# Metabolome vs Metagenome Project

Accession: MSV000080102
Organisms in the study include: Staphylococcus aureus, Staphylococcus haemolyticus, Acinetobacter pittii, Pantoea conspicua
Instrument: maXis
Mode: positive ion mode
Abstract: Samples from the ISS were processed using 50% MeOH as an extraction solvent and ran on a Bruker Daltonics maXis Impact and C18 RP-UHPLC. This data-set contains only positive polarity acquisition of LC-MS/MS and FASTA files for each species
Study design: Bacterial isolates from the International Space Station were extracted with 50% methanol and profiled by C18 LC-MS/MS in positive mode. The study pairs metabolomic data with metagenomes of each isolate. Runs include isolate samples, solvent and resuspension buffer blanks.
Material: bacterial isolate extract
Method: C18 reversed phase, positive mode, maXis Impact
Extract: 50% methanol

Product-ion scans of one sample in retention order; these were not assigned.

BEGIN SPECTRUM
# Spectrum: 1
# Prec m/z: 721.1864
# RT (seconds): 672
ProductMz & Abundance \\
117.0910 & 16.5 \\
224.9882 & 15.2 \\
323.2220 & 16.8 \\
325.2337 & 18.1 \\
331.2232 & 18.1 \\
380.7643 & 19.1 \\
409.7897 & 20.9 \\
459.3079 & 17.3 \\
470.3442 & 15.5 \\
486.9271 & 15.5 \\
496.3472 & 31.3 \\
515.0729 & 19.9 \\
516.3550 & 17.3 \\
525.8622 & 16.8 \\
554.3931 & 15.5 \\
561.5079 & 15.5 \\
583.4092 & 21.4 \\
592.3950 & 17.3 \\
605.4577 & 15.8 \\
614.4227 & 16.0 \\
670.4763 & 19.6 \\
687.1330 & 16.0 \\
698.4718 & 16.0 \\
699.9963 & 16.5 \\
703.5036 & 22.7 \\
710.1100 & 16.0 \\
718.7180 & 18.1 \\
721.1889 & 100.0 \\
END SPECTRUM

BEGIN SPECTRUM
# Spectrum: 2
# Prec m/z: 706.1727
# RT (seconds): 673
ProductMz & Abundance \\
107.9699 & 8.9 \\
117.0953 & 8.9 \\
157.1140 & 9.0 \\
163.9344 & 11.3 \\
175.1199 & 10.0 \\
186.1303 & 9.8 \\
208.1317 & 10.2 \\
215.1564 & 8.9 \\
302.2268 & 14.3 \\
320.0561 & 10.0 \\
350.2258 & 14.5 \\
389.2701 & 9.7 \\
396.9419 & 9.3 \\
429.3669 & 9.1 \\
447.3077 & 12.7 \\
467.3288 & 13.5 \\
467.8395 & 8.7 \\
557.3701 & 9.3 \\
569.3312 & 9.4 \\
700.2277 & 10.0 \\
700.8644 & 9.3 \\
700.9065 & 10.5 \\
702.9922 & 23.7 \\
703.2452 & 14.6 \\
703.4891 & 9.7 \\
703.9150 & 10.9 \\
703.9975 & 10.8 \\
706.1761 & 100.0 \\
END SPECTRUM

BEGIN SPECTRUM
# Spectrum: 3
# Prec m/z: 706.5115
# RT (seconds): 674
ProductMz & Abundance \\
153.1081 & 8.3 \\
186.1237 & 6.9 \\
255.1705 & 7.7 \\
273.2063 & 12.7 \\
302.2200 & 9.3 \\
367.9221 & 7.0 \\
380.7606 & 8.9 \\
408.2821 & 8.2 \\
408.7603 & 8.1 \\
416.2905 & 6.9 \\
438.3013 & 7.7 \\
439.3139 & 7.4 \\
447.3153 & 16.5 \\
448.3059 & 11.1 \\
467.3163 & 10.3 \\
467.8281 & 7.6 \\
562.5083 & 14.7 \\
603.4527 & 10.3 \\
634.4519 & 7.4 \\
701.5701 & 7.0 \\
703.2482 & 12.1 \\
703.5178 & 9.8 \\
703.7291 & 11.5 \\
703.9922 & 7.9 \\
704.2711 & 7.8 \\
704.4994 & 13.2 \\
704.9968 & 7.4 \\
706.5078 & 100.0 \\
END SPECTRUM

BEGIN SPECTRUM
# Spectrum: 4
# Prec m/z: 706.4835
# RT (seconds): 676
ProductMz & Abundance \\
158.1012 & 5.3 \\
175.1322 & 5.5 \\
176.1408 & 4.3 \\
186.1220 & 4.4 \\
210.1247 & 4.5 \\
243.1237 & 4.1 \\
244.1720 & 8.8 \\
313.2053 & 4.1 \\
409.2690 & 4.1 \\
438.7870 & 5.4 \\
447.2899 & 5.9 \\
454.9765 & 4.5 \\
467.3186 & 8.4 \\
489.3464 & 4.1 \\
516.8482 & 4.1 \\
528.6680 & 4.4 \\
563.5707 & 4.6 \\
590.3809 & 5.8 \\
615.7406 & 4.6 \\
621.4265 & 6.6 \\
679.4670 & 4.9 \\
689.4697 & 4.3 \\
690.5140 & 4.4 \\
692.4568 & 4.8 \\
703.4600 & 10.6 \\
703.7148 & 12.2 \\
704.0347 & 4.9 \\
706.4828 & 100.0 \\
END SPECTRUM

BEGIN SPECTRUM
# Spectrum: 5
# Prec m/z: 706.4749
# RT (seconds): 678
ProductMz & Abundance \\
157.1010 & 4.2 \\
162.9958 & 4.1 \\
209.1347 & 4.0 \\
233.1709 & 4.6 \\
257.8303 & 4.2 \\
320.9972 & 4.7 \\
342.2308 & 3.9 \\
389.2377 & 8.2 \\
409.2799 & 4.4 \\
438.8046 & 4.4 \\
447.2881 & 4.4 \\
495.5600 & 4.0 \\
496.3279 & 5.6 \\
525.3422 & 4.0 \\
526.3480 & 4.4 \\
545.3505 & 4.8 \\
563.3529 & 4.3 \\
577.0551 & 3.9 \\
583.3777 & 5.0 \\
621.4034 & 7.4 \\
679.4449 & 5.7 \\
685.4003 & 4.4 \\
693.2053 & 4.0 \\
699.1615 & 5.3 \\
703.2513 & 4.1 \\
703.4579 & 12.9 \\
703.7233 & 5.1 \\
706.4751 & 100.0 \\
END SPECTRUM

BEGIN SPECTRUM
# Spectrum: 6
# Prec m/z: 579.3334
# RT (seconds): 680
ProductMz & Abundance \\
167.9878 & 11.3 \\
183.0650 & 10.9 \\
212.0946 & 10.1 \\
226.0661 & 8.3 \\
255.0476 & 8.5 \\
260.1297 & 9.0 \\
300.1992 & 8.8 \\
327.2209 & 12.3 \\
328.2153 & 8.6 \\
343.2168 & 9.3 \\
371.2381 & 10.4 \\
373.2259 & 9.3 \\
375.2168 & 7.5 \\
377.1252 & 7.6 \\
397.2250 & 9.1 \\
405.2125 & 9.3 \\
443.2025 & 9.8 \\
456.1945 & 9.1 \\
491.2917 & 9.0 \\
515.0619 & 17.4 \\
533.3257 & 7.8 \\
535.1177 & 10.9 \\
538.3738 & 10.9 \\
546.7966 & 11.4 \\
547.3267 & 8.0 \\
566.3997 & 8.3 \\
577.2331 & 11.1 \\
579.3334 & 100.0 \\
END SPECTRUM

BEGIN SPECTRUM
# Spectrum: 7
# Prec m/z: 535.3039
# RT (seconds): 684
ProductMz & Abundance \\
140.0674 & 11.9 \\
164.9472 & 8.9 \\
189.1681 & 8.9 \\
231.0925 & 9.1 \\
233.0003 & 12.2 \\
243.0129 & 10.4 \\
257.0752 & 9.1 \\
261.1036 & 9.5 \\
264.0640 & 11.3 \\
271.1432 & 9.3 \\
287.1073 & 10.4 \\
301.1975 & 8.4 \\
321.3963 & 8.6 \\
325.2069 & 8.6 \\
353.2242 & 9.7 \\
357.2065 & 8.6 \\
369.1394 & 8.0 \\
409.1644 & 8.2 \\
418.6525 & 10.2 \\
437.1684 & 8.0 \\
447.1838 & 9.1 \\
460.2336 & 9.3 \\
477.7978 & 7.8 \\
532.3868 & 14.6 \\
532.5096 & 9.1 \\
533.3402 & 9.1 \\
533.4136 & 11.7 \\
535.3088 & 100.0 \\
END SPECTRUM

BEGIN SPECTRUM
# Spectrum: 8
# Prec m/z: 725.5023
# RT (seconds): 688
ProductMz & Abundance \\
99.0792 & 15.0 \\
117.0943 & 25.8 \\
157.1019 & 15.9 \\
186.1239 & 28.0 \\
203.0723 & 14.6 \\
238.1551 & 14.3 \\
244.1719 & 13.5 \\
255.1556 & 19.7 \\
351.7357 & 16.6 \\
409.2756 & 13.7 \\
415.9383 & 19.1 \\
421.9359 & 15.0 \\
447.3015 & 18.6 \\
454.9854 & 13.7 \\
458.3202 & 17.5 \\
463.3045 & 15.2 \\
467.3182 & 16.8 \\
467.8116 & 14.8 \\
481.3325 & 14.1 \\
499.0117 & 17.7 \\
525.0093 & 22.2 \\
555.9150 & 14.8 \\
558.3690 & 15.2 \\
583.8937 & 14.8 \\
656.3521 & 14.1 \\
706.5247 & 16.1 \\
707.1166 & 14.3 \\
725.5038 & 100.0 \\
END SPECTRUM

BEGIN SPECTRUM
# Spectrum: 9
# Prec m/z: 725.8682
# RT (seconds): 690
ProductMz & Abundance \\
102.0699 & 6.2 \\
155.1192 & 6.9 \\
187.1366 & 6.2 \\
189.0670 & 6.1 \\
247.8471 & 7.1 \\
273.2135 & 6.1 \\
305.8953 & 6.6 \\
315.2068 & 6.4 \\
357.9067 & 6.8 \\
377.2673 & 7.5 \\
388.2818 & 6.8 \\
400.2804 & 7.7 \\
409.7876 & 9.0 \\
417.8148 & 6.6 \\
424.7964 & 7.3 \\
467.3282 & 9.2 \\
497.3553 & 7.0 \\
505.3542 & 8.1 \\
563.4246 & 9.3 \\
611.9702 & 7.5 \\
618.4938 & 6.8 \\
670.4551 & 7.3 \\
679.4951 & 9.2 \\
688.2430 & 8.3 \\
692.7459 & 7.1 \\
711.3394 & 7.9 \\
721.8654 & 8.9 \\
725.8672 & 100.0 \\
END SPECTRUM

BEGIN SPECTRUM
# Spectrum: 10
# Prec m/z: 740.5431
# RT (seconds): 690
ProductMz & Abundance \\
120.9725 & 13.2 \\
121.1063 & 12.5 \\
164.0167 & 27.8 \\
193.1591 & 15.6 \\
215.1566 & 12.5 \\
266.1781 & 15.2 \\
301.2228 & 15.4 \\
309.2038 & 12.3 \\
373.2659 & 14.4 \\
377.2590 & 17.3 \\
389.2892 & 13.4 \\
393.2648 & 13.2 \\
402.2834 & 14.6 \\
437.3270 & 13.4 \\
437.8052 & 11.7 \\
492.6714 & 12.3 \\
546.3847 & 11.7 \\
575.5380 & 15.2 \\
598.5208 & 16.3 \\
621.5134 & 11.9 \\
641.4404 & 15.2 \\
726.0110 & 12.5 \\
736.8535 & 14.0 \\
737.2440 & 12.5 \\
737.4059 & 12.5 \\
738.1467 & 13.4 \\
738.8534 & 13.2 \\
740.5410 & 100.0 \\
END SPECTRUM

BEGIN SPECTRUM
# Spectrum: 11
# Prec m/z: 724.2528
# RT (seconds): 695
ProductMz & Abundance \\
99.0904 & 58.8 \\
157.1182 & 61.1 \\
175.1498 & 100.0 \\
176.1511 & 55.0 \\
273.2122 & 56.5 \\
337.1287 & 51.9 \\
351.2429 & 51.9 \\
371.2822 & 70.2 \\
380.3200 & 61.8 \\
389.2884 & 74.8 \\
438.3250 & 75.6 \\
467.3546 & 61.8 \\
488.0652 & 68.7 \\
496.4136 & 58.8 \\
496.8887 & 80.9 \\
505.3949 & 61.1 \\
554.4360 & 71.0 \\
671.0220 & 74.0 \\
679.5458 & 55.0 \\
685.5198 & 55.0 \\
692.7656 & 52.7 \\
704.2934 & 55.7 \\
705.8348 & 54.2 \\
707.2855 & 89.3 \\
707.8063 & 55.7 \\
720.3596 & 55.7 \\
721.2456 & 64.9 \\
721.8651 & 55.0 \\
END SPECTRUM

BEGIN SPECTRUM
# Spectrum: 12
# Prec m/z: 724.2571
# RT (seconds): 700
ProductMz & Abundance \\
99.0948 & 93.7 \\
124.0958 & 58.2 \\
133.0094 & 59.1 \\
157.1205 & 95.5 \\
186.1519 & 61.8 \\
215.1786 & 66.4 \\
228.8403 & 68.2 \\
244.1833 & 62.7 \\
342.2858 & 60.9 \\
380.2759 & 58.2 \\
386.0268 & 59.1 \\
389.3018 & 100.0 \\
438.3328 & 77.3 \\
438.8300 & 80.0 \\
447.3498 & 75.4 \\
507.7494 & 80.9 \\
518.4172 & 61.8 \\
583.9508 & 67.3 \\
603.4976 & 73.6 \\
612.5553 & 70.0 \\
621.4857 & 91.8 \\
641.5063 & 96.4 \\
670.5300 & 60.0 \\
706.3031 & 73.6 \\
707.5241 & 65.5 \\
708.2911 & 64.6 \\
713.4803 & 69.1 \\
720.9370 & 74.6 \\
END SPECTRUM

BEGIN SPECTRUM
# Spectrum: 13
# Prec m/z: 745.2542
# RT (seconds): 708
ProductMz & Abundance \\
175.1457 & 9.2 \\
215.1739 & 9.3 \\
244.1870 & 8.7 \\
372.2697 & 8.4 \\
381.3383 & 9.6 \\
406.3726 & 8.8 \\
409.3049 & 12.7 \\
409.8281 & 9.5 \\
418.8219 & 8.1 \\
437.3207 & 9.2 \\
438.3387 & 7.9 \\
440.6501 & 8.5 \\
445.0009 & 8.8 \\
445.3196 & 9.3 \\
447.3378 & 17.6 \\
496.8727 & 7.9 \\
525.4045 & 11.2 \\
554.4184 & 14.8 \\
555.4434 & 9.3 \\
582.4469 & 8.8 \\
583.9541 & 8.1 \\
662.5048 & 8.4 \\
670.5422 & 8.1 \\
696.1933 & 10.1 \\
702.5443 & 10.0 \\
726.5530 & 9.5 \\
743.5697 & 8.1 \\
745.2526 & 100.0 \\
END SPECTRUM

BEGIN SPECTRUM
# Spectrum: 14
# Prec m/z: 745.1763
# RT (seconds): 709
ProductMz & Abundance \\
186.1223 & 6.7 \\
253.8166 & 7.6 \\
273.1847 & 7.8 \\
351.2180 & 5.8 \\
371.2350 & 5.8 \\
380.2518 & 6.4 \\
389.2466 & 5.5 \\
409.2593 & 9.6 \\
429.3692 & 6.7 \\
437.2812 & 6.1 \\
438.2903 & 5.9 \\
467.3090 & 8.8 \\
468.3086 & 5.9 \\
482.9796 & 5.9 \\
505.3445 & 5.5 \\
508.9784 & 6.1 \\
509.3103 & 5.5 \\
525.8516 & 6.5 \\
548.8469 & 5.9 \\
571.6905 & 6.3 \\
594.9222 & 5.9 \\
613.3523 & 7.4 \\
657.6207 & 6.1 \\
680.4755 & 6.1 \\
691.9479 & 5.7 \\
708.6767 & 5.7 \\
743.4898 & 5.9 \\
745.1748 & 100.0 \\
END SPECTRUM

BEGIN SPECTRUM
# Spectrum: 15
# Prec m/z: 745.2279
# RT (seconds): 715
ProductMz & Abundance \\
117.1049 & 5.0 \\
144.1003 & 4.9 \\
186.1395 & 4.6 \\
273.2072 & 6.2 \\
371.7613 & 5.3 \\
377.2369 & 4.5 \\
380.7784 & 5.6 \\
389.2719 & 5.2 \\
395.2788 & 6.0 \\
400.2905 & 4.4 \\
409.3018 & 7.6 \\
409.8168 & 4.6 \\
431.3291 & 4.4 \\
438.8179 & 4.8 \\
445.3069 & 4.7 \\
447.3162 & 9.9 \\
466.8409 & 4.8 \\
467.3387 & 8.5 \\
496.8708 & 5.6 \\
497.3627 & 8.0 \\
555.4057 & 4.4 \\
660.2383 & 5.0 \\
699.0056 & 4.4 \\
711.0459 & 4.6 \\
737.5680 & 5.5 \\
739.9382 & 4.6 \\
743.5558 & 8.9 \\
745.2297 & 100.0 \\
END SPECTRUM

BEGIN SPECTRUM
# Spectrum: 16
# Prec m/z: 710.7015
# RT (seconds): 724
ProductMz & Abundance \\
117.0872 & 12.9 \\
146.0900 & 16.0 \\
157.1056 & 13.7 \\
165.0168 & 15.6 \\
169.1123 & 14.7 \\
215.1356 & 14.3 \\
225.1186 & 13.9 \\
286.8548 & 14.7 \\
351.2182 & 13.3 \\
364.4235 & 17.4 \\
373.2207 & 14.7 \\
409.7531 & 13.1 \\
416.2817 & 13.1 \\
468.3218 & 13.1 \\
474.2686 & 13.1 \\
479.3081 & 13.5 \\
489.0581 & 15.4 \\
532.8231 & 13.9 \\
632.4363 & 16.0 \\
660.1696 & 14.6 \\
677.9396 & 14.7 \\
694.2686 & 15.6 \\
699.4763 & 14.6 \\
699.9547 & 23.8 \\
707.4437 & 28.3 \\
707.6984 & 17.0 \\
708.2237 & 13.3 \\
710.6994 & 100.0 \\
END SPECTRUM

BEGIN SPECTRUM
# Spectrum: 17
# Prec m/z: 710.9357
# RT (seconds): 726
ProductMz & Abundance \\
120.9604 & 25.4 \\
157.0944 & 22.1 \\
163.9967 & 33.4 \\
225.1462 & 20.9 \\
248.1511 & 20.9 \\
305.8763 & 20.2 \\
313.1827 & 20.2 \\
322.3494 & 21.5 \\
358.2181 & 20.9 \\
373.2103 & 21.5 \\
379.2237 & 21.5 \\
390.9081 & 20.2 \\
408.2521 & 22.4 \\
409.2448 & 39.5 \\
445.9523 & 24.2 \\
467.2849 & 22.7 \\
496.2866 & 20.5 \\
525.3167 & 46.0 \\
525.3850 & 25.1 \\
527.3233 & 20.2 \\
546.3400 & 23.3 \\
613.4249 & 27.9 \\
621.4070 & 24.2 \\
641.4081 & 20.5 \\
661.0177 & 21.2 \\
662.0863 & 25.4 \\
697.1940 & 23.3 \\
710.9323 & 100.0 \\
END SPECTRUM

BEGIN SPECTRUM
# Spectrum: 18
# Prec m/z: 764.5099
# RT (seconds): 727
ProductMz & Abundance \\
175.1290 & 13.0 \\
186.1237 & 12.6 \\
215.1411 & 12.1 \\
274.0948 & 12.3 \\
342.2089 & 12.8 \\
345.1386 & 16.3 \\
350.2167 & 15.2 \\
351.7414 & 17.0 \\
371.2025 & 12.3 \\
390.2579 & 13.7 \\
409.2592 & 14.3 \\
415.2490 & 14.1 \\
438.2813 & 24.0 \\
438.7835 & 12.1 \\
447.3376 & 14.1 \\
467.2931 & 22.0 \\
467.8113 & 13.4 \\
486.3070 & 11.9 \\
487.3142 & 14.3 \\
554.3712 & 12.8 \\
563.3643 & 14.3 \\
612.3883 & 22.0 \\
612.9148 & 14.1 \\
648.3959 & 15.0 \\
761.4588 & 15.2 \\
761.4916 & 22.9 \\
762.4639 & 12.1 \\
764.5071 & 100.0 \\
END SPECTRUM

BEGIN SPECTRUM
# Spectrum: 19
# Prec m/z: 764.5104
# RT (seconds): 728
ProductMz & Abundance \\
137.1068 & 11.0 \\
175.1125 & 11.6 \\
342.2126 & 22.6 \\
351.7177 & 10.8 \\
438.2817 & 18.3 \\
438.7785 & 10.3 \\
446.3334 & 11.0 \\
447.2929 & 11.8 \\
447.3335 & 11.5 \\
467.3042 & 11.5 \\
468.3017 & 10.4 \\
516.3389 & 11.6 \\
526.3655 & 11.1 \\
554.3792 & 12.3 \\
562.3851 & 10.1 \\
567.6727 & 11.3 \\
609.7250 & 11.3 \\
612.8903 & 10.3 \\
621.3794 & 11.3 \\
641.4193 & 15.9 \\
649.4037 & 11.1 \\
677.2751 & 14.7 \\
711.0336 & 10.1 \\
728.2047 & 13.0 \\
747.2153 & 10.1 \\
747.9980 & 11.1 \\
761.7452 & 10.3 \\
764.5146 & 100.0 \\
END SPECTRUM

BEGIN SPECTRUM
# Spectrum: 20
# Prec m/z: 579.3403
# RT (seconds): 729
ProductMz & Abundance \\
90.9738 & 14.0 \\
135.0129 & 10.2 \\
140.0702 & 16.0 \\
165.0084 & 11.7 \\
169.0781 & 11.3 \\
177.0566 & 14.2 \\
181.0814 & 17.1 \\
184.0737 & 12.2 \\
241.0342 & 12.6 \\
271.0360 & 11.1 \\
287.9940 & 13.1 \\
301.1597 & 11.1 \\
327.2253 & 10.2 \\
328.2258 & 12.6 \\
341.0589 & 14.2 \\
359.1758 & 14.0 \\
373.2295 & 22.8 \\
374.2307 & 25.3 \\
397.2874 & 11.7 \\
399.2512 & 10.9 \\
427.2029 & 10.6 \\
443.3649 & 11.1 \\
482.4963 & 13.7 \\
533.2932 & 11.5 \\
550.0782 & 11.7 \\
576.4020 & 14.0 \\
577.3855 & 22.8 \\
579.3393 & 100.0 \\
END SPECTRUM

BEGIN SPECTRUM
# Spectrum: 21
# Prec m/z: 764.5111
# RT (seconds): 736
ProductMz & Abundance \\
118.1000 & 5.6 \\
175.1340 & 5.6 \\
186.1161 & 9.1 \\
220.9892 & 4.1 \\
325.1801 & 4.8 \\
343.7156 & 4.1 \\
380.2434 & 4.1 \\
409.7609 & 6.3 \\
438.2700 & 6.2 \\
467.8001 & 5.8 \\
468.7935 & 4.2 \\
495.3118 & 4.8 \\
496.3218 & 7.0 \\
525.3395 & 7.7 \\
525.8426 & 4.5 \\
554.8622 & 4.1 \\
555.3553 & 4.1 \\
564.4628 & 4.9 \\
583.8761 & 4.2 \\
612.8984 & 7.7 \\
622.4123 & 5.3 \\
690.9464 & 5.2 \\
721.4899 & 4.5 \\
727.4559 & 4.1 \\
737.4883 & 7.1 \\
738.4821 & 5.9 \\
738.7536 & 5.2 \\
764.5116 & 100.0 \\
END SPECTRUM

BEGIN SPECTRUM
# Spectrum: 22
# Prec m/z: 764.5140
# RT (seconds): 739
ProductMz & Abundance \\
177.1208 & 7.0 \\
178.1170 & 7.3 \\
186.1245 & 11.7 \\
244.1530 & 8.4 \\
277.1321 & 8.3 \\
311.6835 & 6.9 \\
343.2149 & 7.8 \\
371.2692 & 6.9 \\
377.2300 & 7.7 \\
380.2011 & 8.2 \\
380.7423 & 6.9 \\
389.2495 & 15.2 \\
409.2605 & 16.8 \\
409.7724 & 7.2 \\
438.7710 & 8.7 \\
447.2791 & 9.2 \\
467.3121 & 12.6 \\
525.3521 & 13.6 \\
583.8832 & 9.4 \\
640.4212 & 7.7 \\
725.2226 & 8.6 \\
727.9876 & 14.9 \\
737.4959 & 10.0 \\
749.4696 & 9.8 \\
761.1502 & 6.8 \\
761.9801 & 7.7 \\
762.0280 & 6.8 \\
764.5150 & 100.0 \\
END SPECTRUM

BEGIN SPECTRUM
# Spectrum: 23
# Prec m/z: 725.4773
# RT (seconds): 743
ProductMz & Abundance \\
117.0893 & 28.6 \\
164.0118 & 19.4 \\
165.0931 & 21.7 \\
307.1024 & 24.1 \\
332.8675 & 19.6 \\
342.2097 & 42.3 \\
350.7200 & 19.6 \\
377.9169 & 21.7 \\
380.2399 & 81.3 \\
454.9649 & 21.1 \\
460.9540 & 21.4 \\
467.8037 & 19.4 \\
496.3257 & 20.5 \\
522.0700 & 22.3 \\
554.8453 & 19.9 \\
567.0300 & 19.4 \\
583.3799 & 20.2 \\
591.6946 & 20.8 \\
612.4109 & 21.4 \\
612.5472 & 25.9 \\
688.4348 & 21.1 \\
688.7112 & 19.6 \\
689.1725 & 22.3 \\
699.4666 & 23.2 \\
711.7987 & 20.8 \\
723.5038 & 19.6 \\
723.9531 & 20.2 \\
725.4680 & 100.0 \\
END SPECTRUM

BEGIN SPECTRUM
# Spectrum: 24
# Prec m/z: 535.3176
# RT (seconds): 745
ProductMz & Abundance \\
107.0508 & 14.4 \\
134.0241 & 8.6 \\
163.9966 & 9.9 \\
167.9921 & 8.1 \\
178.9933 & 11.5 \\
183.0641 & 9.4 \\
189.0538 & 7.9 \\
194.0197 & 9.8 \\
228.9619 & 8.7 \\
254.9041 & 9.1 \\
256.2548 & 8.9 \\
269.9512 & 8.1 \\
291.1645 & 8.6 \\
297.1069 & 8.9 \\
299.1960 & 9.6 \\
308.2113 & 26.5 \\
327.1402 & 11.3 \\
327.1833 & 10.4 \\
329.1604 & 8.6 \\
404.2527 & 11.3 \\
436.2496 & 11.1 \\
449.2033 & 10.1 \\
476.1129 & 9.1 \\
486.3302 & 11.1 \\
491.0807 & 9.1 \\
498.5983 & 10.1 \\
533.3541 & 8.1 \\
535.3145 & 100.0 \\
END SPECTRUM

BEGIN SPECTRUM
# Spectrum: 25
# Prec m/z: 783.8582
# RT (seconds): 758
ProductMz & Abundance \\
87.0417 & 9.9 \\
176.1333 & 8.2 \\
247.8360 & 8.9 \\
306.9332 & 8.0 \\
327.2352 & 7.6 \\
389.2381 & 8.2 \\
437.2736 & 7.8 \\
437.3277 & 7.4 \\
438.2810 & 8.3 \\
442.9788 & 7.5 \\
458.3096 & 9.4 \\
467.7920 & 8.2 \\
503.9682 & 8.4 \\
525.3217 & 9.6 \\
536.5014 & 11.0 \\
554.3783 & 7.9 \\
629.3925 & 7.5 \\
641.4388 & 8.0 \\
714.2280 & 8.3 \\
737.4874 & 8.3 \\
747.2640 & 8.0 \\
750.7459 & 10.2 \\
750.9987 & 8.4 \\
751.1763 & 9.6 \\
773.2883 & 7.8 \\
773.4265 & 7.2 \\
780.7692 & 8.2 \\
783.8641 & 100.0 \\
END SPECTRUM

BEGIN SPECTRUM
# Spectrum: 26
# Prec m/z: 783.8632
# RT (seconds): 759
ProductMz & Abundance \\
186.1197 & 8.9 \\
190.1195 & 9.9 \\
215.1310 & 9.2 \\
305.8650 & 10.2 \\
355.1584 & 8.6 \\
373.2189 & 9.9 \\
380.2256 & 9.4 \\
380.2643 & 11.2 \\
392.7743 & 8.5 \\
400.7609 & 9.6 \\
438.2830 & 8.8 \\
467.8147 & 8.6 \\
487.3413 & 10.5 \\
496.3217 & 9.7 \\
622.4100 & 8.6 \\
632.7985 & 8.6 \\
667.7737 & 10.0 \\
669.4237 & 9.1 \\
673.0856 & 9.4 \\
679.4480 & 12.6 \\
698.9411 & 8.6 \\
714.4991 & 10.2 \\
737.4763 & 10.3 \\
738.4897 & 9.6 \\
750.4963 & 8.8 \\
751.0021 & 11.6 \\
757.0066 & 13.3 \\
783.8602 & 100.0 \\
END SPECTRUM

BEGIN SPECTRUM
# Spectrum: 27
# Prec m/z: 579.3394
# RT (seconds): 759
ProductMz & Abundance \\
140.0681 & 8.7 \\
155.1389 & 8.2 \\
169.9697 & 12.7 \\
175.0007 & 11.6 \\
189.0547 & 7.7 \\
196.0194 & 10.3 \\
202.9911 & 8.7 \\
207.1130 & 8.3 \\
213.1064 & 8.8 \\
229.0443 & 9.0 \\
231.0946 & 9.5 \\
235.0186 & 9.5 \\
251.0511 & 11.9 \\
262.2060 & 8.3 \\
279.0026 & 7.7 \\
299.1609 & 8.5 \\
315.1899 & 9.0 \\
328.2222 & 9.5 \\
373.2365 & 17.8 \\
374.8912 & 9.0 \\
397.2309 & 7.8 \\
413.2209 & 8.7 \\
423.8311 & 7.7 \\
443.2383 & 8.2 \\
447.2190 & 8.8 \\
576.3584 & 9.6 \\
577.2778 & 7.8 \\
579.3443 & 100.0 \\
END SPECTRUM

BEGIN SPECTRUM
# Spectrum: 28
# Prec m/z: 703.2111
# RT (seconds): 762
ProductMz & Abundance \\
109.0786 & 29.3 \\
228.8097 & 33.5 \\
313.1849 & 28.9 \\
366.1440 & 28.9 \\
381.2496 & 29.7 \\
409.2783 & 30.1 \\
415.9310 & 30.6 \\
435.9279 & 28.5 \\
467.3075 & 38.1 \\
467.7976 & 42.3 \\
468.3438 & 30.6 \\
552.3505 & 29.3 \\
553.3414 & 28.0 \\
554.3593 & 43.1 \\
621.8746 & 27.2 \\
665.9257 & 34.7 \\
686.1972 & 27.6 \\
688.4420 & 28.5 \\
688.6943 & 30.1 \\
689.1920 & 27.2 \\
699.1672 & 27.2 \\
699.5141 & 31.8 \\
699.6990 & 29.3 \\
699.8979 & 32.6 \\
700.2125 & 43.9 \\
700.7134 & 33.0 \\
700.9554 & 38.9 \\
703.2108 & 100.0 \\
END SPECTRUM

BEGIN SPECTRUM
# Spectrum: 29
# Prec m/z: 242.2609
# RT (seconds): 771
ProductMz & Abundance \\
45.0732 & 9.2 \\
100.1022 & 51.1 \\
119.0487 & 9.4 \\
121.0350 & 10.5 \\
128.0512 & 11.4 \\
128.1299 & 10.7 \\
128.1502 & 13.8 \\
130.1423 & 13.2 \\
141.0146 & 8.5 \\
142.1457 & 100.0 \\
143.1447 & 10.5 \\
145.0489 & 6.2 \\
149.8182 & 15.2 \\
158.9510 & 15.0 \\
161.1540 & 10.1 \\
168.0652 & 9.4 \\
184.1892 & 22.6 \\
185.1901 & 8.3 \\
186.2045 & 44.2 \\
187.0994 & 6.9 \\
187.2039 & 10.5 \\
240.1477 & 9.6 \\
242.2590 & 93.1 \\
END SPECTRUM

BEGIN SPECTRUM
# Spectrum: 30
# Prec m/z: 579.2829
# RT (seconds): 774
ProductMz & Abundance \\
90.9613 & 8.0 \\
139.0604 & 10.7 \\
154.0428 & 9.0 \\
212.9945 & 6.6 \\
217.0578 & 8.5 \\
227.0605 & 6.6 \\
244.9587 & 11.4 \\
246.0425 & 8.5 \\
260.0942 & 6.6 \\
288.0575 & 6.6 \\
314.9633 & 7.7 \\
327.1879 & 22.6 \\
328.0687 & 9.4 \\
328.1947 & 6.6 \\
341.1693 & 11.5 \\
353.1953 & 8.0 \\
357.3354 & 8.8 \\
363.1342 & 10.1 \\
373.1835 & 7.0 \\
374.1102 & 6.9 \\
378.1465 & 11.2 \\
383.2000 & 8.3 \\
416.9528 & 8.5 \\
443.0880 & 8.5 \\
443.2579 & 8.3 \\
518.7177 & 8.8 \\
540.6533 & 7.5 \\
579.2823 & 100.0 \\
END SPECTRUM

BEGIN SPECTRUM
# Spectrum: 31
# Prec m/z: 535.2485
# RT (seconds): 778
ProductMz & Abundance \\
139.0263 & 10.0 \\
140.0548 & 11.3 \\
155.0025 & 9.8 \\
179.0376 & 15.8 \\
188.9675 & 10.0 \\
199.0224 & 10.0 \\
205.0603 & 11.9 \\
233.0392 & 11.3 \\
239.0462 & 10.0 \\
256.2421 & 10.0 \\
286.8739 & 9.5 \\
289.1003 & 9.8 \\
296.0157 & 11.5 \\
308.1556 & 14.1 \\
321.7720 & 12.4 \\
336.1855 & 10.2 \\
339.1039 & 9.3 \\
343.1618 & 12.6 \\
355.2111 & 10.0 \\
368.0505 & 11.9 \\
401.1153 & 11.9 \\
409.1371 & 9.5 \\
442.7419 & 10.0 \\
487.1654 & 13.5 \\
491.1784 & 10.6 \\
532.2969 & 9.8 \\
533.1732 & 14.7 \\
535.2468 & 100.0 \\
END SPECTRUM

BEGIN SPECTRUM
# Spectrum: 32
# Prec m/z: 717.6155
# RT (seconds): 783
ProductMz & Abundance \\
81.0652 & 17.5 \\
101.0408 & 18.2 \\
107.0665 & 17.0 \\
196.1077 & 16.7 \\
206.9540 & 15.5 \\
220.9746 & 17.2 \\
244.1244 & 21.2 \\
275.0020 & 15.5 \\
345.3677 & 18.5 \\
350.1607 & 15.8 \\
357.8951 & 20.2 \\
359.1711 & 20.9 \\
409.1943 & 21.4 \\
410.1962 & 18.5 \\
443.0773 & 18.5 \\
458.1019 & 16.3 \\
467.2349 & 15.8 \\
495.2444 & 18.7 \\
496.2609 & 25.1 \\
497.6006 & 16.7 \\
525.2728 & 29.8 \\
609.2968 & 16.5 \\
685.8314 & 15.8 \\
687.1750 & 16.7 \\
703.3698 & 20.7 \\
713.8422 & 17.7 \\
714.1274 & 34.0 \\
717.6237 & 100.0 \\
END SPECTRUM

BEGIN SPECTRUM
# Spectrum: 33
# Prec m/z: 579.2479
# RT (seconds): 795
ProductMz & Abundance \\
124.9966 & 8.3 \\
161.1019 & 9.8 \\
166.0900 & 9.6 \\
170.9644 & 7.7 \\
183.0646 & 9.0 \\
190.0665 & 7.4 \\
201.0002 & 8.0 \\
227.9791 & 7.0 \\
242.0499 & 8.3 \\
252.0156 & 8.7 \\
310.0109 & 7.4 \\
317.1493 & 7.0 \\
327.1736 & 7.5 \\
328.1708 & 8.7 \\
345.2545 & 6.8 \\
371.1981 & 7.3 \\
373.1778 & 7.8 \\
424.3102 & 7.5 \\
427.2963 & 7.8 \\
444.2251 & 8.4 \\
444.9784 & 7.8 \\
491.2053 & 7.1 \\
514.9802 & 6.8 \\
541.2030 & 10.2 \\
561.1051 & 6.8 \\
564.1321 & 7.1 \\
577.3143 & 7.3 \\
579.2509 & 100.0 \\
END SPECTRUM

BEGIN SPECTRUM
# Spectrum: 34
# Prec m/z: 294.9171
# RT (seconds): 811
ProductMz & Abundance \\
90.9730 & 7.1 \\
115.9538 & 100.0 \\
116.9609 & 19.2 \\
117.9514 & 44.9 \\
118.9563 & 7.2 \\
119.9466 & 19.9 \\
129.0595 & 7.1 \\
133.9194 & 8.2 \\
133.9629 & 8.5 \\
135.9582 & 11.8 \\
137.9534 & 7.9 \\
138.0523 & 7.8 \\
148.1138 & 7.8 \\
149.9362 & 7.4 \\
158.9527 & 15.0 \\
165.0600 & 7.6 \\
176.9536 & 8.8 \\
192.1598 & 8.5 \\
195.0811 & 9.5 \\
207.0907 & 7.8 \\
211.9306 & 14.6 \\
229.9418 & 16.0 \\
235.1463 & 7.2 \\
247.1886 & 7.5 \\
249.9396 & 7.4 \\
254.1178 & 9.5 \\
280.1774 & 7.4 \\
293.2294 & 7.8 \\
END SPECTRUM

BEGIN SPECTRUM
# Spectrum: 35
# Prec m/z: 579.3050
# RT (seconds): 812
ProductMz & Abundance \\
107.9573 & 12.9 \\
153.9029 & 10.7 \\
155.0295 & 15.3 \\
184.8701 & 10.9 \\
184.9647 & 9.7 \\
215.0672 & 7.7 \\
226.0545 & 8.3 \\
228.0794 & 10.2 \\
253.0479 & 10.0 \\
269.0440 & 10.7 \\
273.0790 & 10.0 \\
275.0008 & 10.2 \\
277.0220 & 7.7 \\
287.1848 & 10.7 \\
294.9066 & 8.6 \\
327.2005 & 9.0 \\
328.2139 & 8.5 \\
357.0893 & 10.0 \\
372.2269 & 7.7 \\
373.2008 & 9.0 \\
391.0089 & 7.7 \\
399.1204 & 9.7 \\
409.2190 & 8.6 \\
445.0145 & 8.1 \\
509.1694 & 9.5 \\
521.2662 & 8.5 \\
576.3663 & 9.5 \\
579.3060 & 100.0 \\
END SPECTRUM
